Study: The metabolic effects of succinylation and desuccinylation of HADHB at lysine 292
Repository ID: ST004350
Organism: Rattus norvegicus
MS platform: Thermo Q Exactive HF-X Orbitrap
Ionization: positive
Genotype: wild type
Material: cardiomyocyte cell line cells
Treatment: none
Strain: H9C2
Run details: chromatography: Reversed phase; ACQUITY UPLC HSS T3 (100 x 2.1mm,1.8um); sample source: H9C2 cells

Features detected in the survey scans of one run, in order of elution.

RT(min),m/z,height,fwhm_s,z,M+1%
2.75,623.316,2.8e6,8,-,-
2.76,129.102,7.3e6,7,-,-
2.76,325.669,5.3e6,5,2,45
2.76,623.440,3.8e6,6,-,-
2.76,456.645,2.9e6,5,-,-
2.76,623.191,2.7e6,6,-,-
2.76,623.565,2.7e6,7,-,-
2.76,380.871,2.5e6,6,-,-
2.76,380.705,1.8e6,6,-,-
2.76,549.287,1.5e6,5,-,-
2.76,156.102,1.3e6,12,-,-
2.76,174.113,1.1e6,11,-,-
2.76,369.186,1.1e6,6,-,-
2.77,311.514,5.6e6,7,3,44
2.77,667.092,4.9e6,5,2,43
2.77,456.844,4.3e6,5,-,-
2.77,666.842,4.2e6,5,2,89
2.77,574.496,3.4e6,5,-,-
2.77,457.046,2.2e6,7,-,-
2.77,457.248,1.7e6,5,-,-
2.77,341.404,1.0e6,5,-,-
2.79,641.573,1.1e7,7,-,-
2.79,641.704,1.1e7,6,-,-
2.79,641.826,9.0e6,8,-,-
2.79,641.451,7.0e6,5,2,80
2.79,733.227,5.2e6,5,-,-
2.79,694.929,4.2e6,13,-,-
2.79,732.939,3.9e6,6,-,-
2.79,733.376,3.4e6,10,-,-
2.79,574.289,3.4e6,5,-,-
2.79,612.190,2.7e6,8,-,-
2.79,478.913,2.1e6,5,-,-
2.79,574.895,1.9e6,6,-,-
2.79,478.745,1.9e6,5,3,115
2.79,732.799,1.7e6,6,-,-
2.79,407.736,1.6e6,5,-,-
2.79,733.801,1.5e6,5,-,-
2.79,263.139,1.4e6,12,-,-
2.79,327.177,1.4e6,8,-,-
2.79,466.768,1.1e6,5,-,-
2.79,152.995,1.1e6,35,-,-
2.79,337.437,1.0e6,9,-,-
2.79,341.606,1.0e6,5,-,-
2.79,111.519,9.2e5,24,-,-
2.80,275.142,6.4e6,5,1,15
2.80,349.183,5.7e6,6,1,16
2.80,733.088,4.7e6,7,-,-
2.80,733.514,3.3e6,8,-,-
2.80,694.780,3.1e6,6,-,-
2.80,574.695,2.6e6,4,-,-
2.80,641.322,2.0e6,6,-,-
2.80,550.505,2.0e6,6,-,-
2.80,703.501,1.8e6,12,-,-
2.80,676.639,1.5e6,8,-,-
2.80,570.291,1.3e6,7,-,-
2.80,83.067,8.9e5,9,-,-
2.81,552.175,6.9e6,8,-,-
2.81,327.202,6.4e6,5,1,14
2.81,81.521,5.2e6,211,-,-
2.81,615.815,3.5e6,8,-,-
2.81,694.790,3.2e6,8,-,-
2.81,619.568,2.8e6,8,-,-
2.81,615.939,2.7e6,8,-,-
2.81,617.689,2.7e6,5,-,-
2.81,612.315,2.6e6,10,-,-
2.81,78.880,2.6e6,8,-,-
2.81,614.311,2.6e6,7,-,-
2.81,220.118,2.5e6,12,-,-
2.81,78.896,2.4e6,7,-,-
2.81,699.643,2.1e6,11,-,-
2.81,365.156,1.9e6,8,-,-
2.81,431.711,1.9e6,6,-,-
2.81,78.912,1.8e6,8,-,-
2.81,618.821,1.8e6,6,-,-
2.81,155.326,1.3e6,11,-,-
2.81,78.883,1.2e6,7,-,-
2.81,78.899,1.2e6,10,-,-
2.81,155.294,1.1e6,6,-,-
2.81,223.106,8.6e5,3,-,-
2.82,710.646,8.7e6,11,-,-
2.82,608.314,3.0e6,9,-,-
2.82,707.648,2.4e6,5,-,-
2.82,707.788,1.9e6,7,-,-
2.82,78.864,1.8e6,7,-,-
2.82,550.396,1.5e6,7,-,-
2.82,465.218,1.1e6,5,-,-
2.82,177.515,9.3e5,5,-,-
2.84,828.760,6.0e6,7,-,-
2.84,552.842,5.3e6,6,-,-
2.84,619.316,4.7e6,8,2,41
2.84,618.944,4.7e6,4,2,82
2.84,695.215,3.0e6,7,-,-
2.84,695.365,2.5e6,6,-,-
2.84,612.565,2.3e6,6,-,-
2.84,615.692,2.2e6,7,2,122
2.84,610.187,1.8e6,35,-,-
2.84,707.505,1.6e6,5,-,-
2.84,612.441,1.6e6,13,-,-
2.84,699.930,1.6e6,5,-,-
2.84,613.941,1.4e6,7,-,-
2.84,155.357,1.3e6,10,-,-
2.84,78.928,1.2e6,10,-,-
2.84,699.781,1.2e6,8,-,-
2.84,248.181,1.2e6,4,-,-
2.84,854.926,9.5e5,6,2,152
2.85,827.753,5.5e6,9,-,-
2.85,710.788,3.9e6,14,-,-
2.85,614.185,2.8e6,5,-,-
2.85,615.569,2.5e6,6,-,-
2.85,247.075,2.1e6,6,-,-
2.85,622.322,2.1e6,14,-,-
2.85,703.362,2.0e6,7,-,-
2.85,388.723,1.8e6,4,-,-
2.85,322.140,1.6e6,5,-,-
2.85,758.971,1.6e6,3,-,-
2.85,155.333,1.0e6,8,-,-
2.85,335.279,9.8e5,66,-,-
2.85,155.388,9.6e5,10,-,-
2.85,78.867,9.6e5,10,-,-
2.85,78.849,9.0e5,5,-,-
2.85,155.302,8.9e5,5,-,-
2.85,197.079,8.7e5,14,-,-
2.86,406.163,8.9e6,12,1,18
2.86,190.089,7.9e6,5,-,-
2.86,89.507,6.4e6,84,-,-
2.86,695.071,3.9e6,7,-,-
2.86,619.071,3.0e6,9,-,-
2.86,828.927,2.5e6,11,-,-
2.86,140.074,2.3e6,5,-,-
2.86,612.066,1.7e6,7,-,-
2.86,707.929,1.5e6,5,-,-
2.86,617.566,1.3e6,15,-,-
2.86,759.173,1.1e6,3,-,-
2.86,724.073,1.1e6,7,-,-
2.86,78.915,9.3e5,8,-,-
2.86,613.819,9.0e5,8,-,-
2.87,160.133,3.8e6,7,-,-
2.87,245.186,3.8e6,5,-,-
2.87,396.968,2.0e6,2,-,-
2.87,614.195,2.0e6,7,-,-
2.87,701.642,1.8e6,8,-,-
2.87,204.995,1.5e6,111,-,-
2.87,701.353,1.4e6,9,-,-
2.87,334.140,1.3e6,6,-,-
2.87,163.125,9.0e5,13,-,-
2.89,619.191,4.3e6,11,-,-
2.89,297.159,2.0e6,3,-,-
2.89,245.136,1.5e6,8,-,-
2.89,617.443,1.2e6,5,-,-
2.89,177.164,9.2e5,27,-,-
2.90,431.224,6.0e6,6,-,-
2.90,138.091,3.4e6,8,-,-
2.90,425.481,2.6e6,5,-,-
2.90,614.064,1.6e6,12,-,-
2.90,336.225,1.4e6,5,-,-
2.90,496.229,1.4e6,3,-,-
2.90,223.095,1.2e6,11,-,-
2.90,202.090,9.8e5,8,-,-
2.91,431.027,6.9e6,5,-,-
2.91,538.780,2.7e6,4,-,-
2.91,431.627,2.3e6,5,-,-
2.91,624.469,2.0e6,5,-,-
2.91,452.712,1.8e6,5,2,48
2.91,461.226,1.7e6,6,-,-
2.91,595.935,1.6e6,8,-,-
2.91,478.233,1.6e6,5,2,67
2.91,624.034,1.6e6,8,-,-
2.91,642.076,1.4e6,7,-,-
2.91,566.972,1.3e6,6,3,79
2.91,680.925,1.3e6,8,-,-
2.91,430.264,1.3e6,4,-,-
2.91,111.519,1.0e6,10,-,-
2.91,229.099,9.5e5,13,-,-
2.91,202.047,9.4e5,7,-,-
2.91,125.060,9.0e5,34,-,-
2.92,105.034,8.5e6,7,-,-
2.92,386.233,5.3e6,5,2,46
2.92,431.426,5.2e6,5,-,-
2.92,240.123,3.8e6,8,-,-
2.92,538.531,3.2e6,5,2,76
2.92,596.060,2.0e6,11,-,-
2.92,624.176,1.8e6,5,-,-
2.92,478.486,1.4e6,5,-,-
2.92,222.055,9.4e5,8,-,-
2.94,754.158,1.8e6,8,-,-
2.94,514.538,9.8e5,8,-,-
2.94,539.284,8.6e5,4,-,-
2.95,624.611,1.3e6,5,-,-
2.95,135.117,8.3e5,20,-,-
2.96,262.111,7.4e6,6,1,13
2.96,271.077,2.6e6,6,-,-
2.96,545.481,1.9e6,4,-,-
2.96,619.324,1.8e6,14,-,-
2.96,545.679,1.8e6,5,-,-
2.96,313.162,1.5e6,8,-,-
2.96,638.202,1.5e6,11,-,-
2.96,536.165,1.4e6,111,-,-
2.96,310.114,1.0e6,31,-,-
2.97,549.510,1.0e7,11,-,-
2.97,420.994,2.2e6,7,2,72
